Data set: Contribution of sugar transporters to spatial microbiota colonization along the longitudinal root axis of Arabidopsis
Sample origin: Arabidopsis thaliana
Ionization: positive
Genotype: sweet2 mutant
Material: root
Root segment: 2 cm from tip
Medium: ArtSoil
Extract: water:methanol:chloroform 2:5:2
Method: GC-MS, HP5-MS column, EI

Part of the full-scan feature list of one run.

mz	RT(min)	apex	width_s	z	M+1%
281.0	22.15	7.2e4	2	1	30
429.1	22.15	5.6e4	2	1	46
295.1	22.15	3.0e4	2	1	29
341.0	22.15	2.2e4	2	1	33
503.1	22.15	2.0e4	2	1	53
431.1	22.15	1.7e4	2	1	32
73.1	22.87	3.5e4	3	-	-
281.0	22.88	5.2e4	3	1	29
221.1	22.88	4.9e4	2	1	25
355.1	22.88	4.7e4	2	1	37
295.1	22.88	1.7e4	2	1	32
429.1	22.88	3.3e4	2	1	44
221.1	23.70	3.4e4	2	1	26
429.1	23.70	2.1e4	3	1	44
355.1	23.71	3.0e4	3	1	38
129.1	23.92	8.0e4	2	1	18
357.4	23.92	7.6e4	2	1	28
73.1	23.92	3.0e4	3	-	-
145.1	23.92	2.8e4	2	-	-
95.1	23.92	2.7e4	2	-	-
121.1	23.92	2.6e4	2	-	-
133.0	23.92	2.4e4	3	-	-
119.1	23.92	2.4e4	2	-	-
255.2	23.92	2.3e4	2	1	23
107.1	23.92	2.3e4	2	-	-
356.3	23.92	2.1e4	2	-	-
81.1	23.92	2.0e4	2	-	-
161.1	23.92	2.0e4	2	-	-
109.1	23.92	1.8e4	2	-	-
135.1	23.92	1.7e4	3	-	-
160.1	23.92	1.6e4	2	-	-
396.4	23.93	8.4e4	2	1	32
486.5	23.93	3.3e4	2	1	44
381.4	23.93	3.2e4	2	1	31
159.1	23.93	2.1e4	2	-	-
105.0	23.93	1.8e4	2	-	-
275.2	23.93	1.6e4	2	1	27
221.1	24.67	2.4e4	3	1	24
355.1	24.68	2.1e4	3	1	34
221.1	25.84	1.6e4	4	-	-
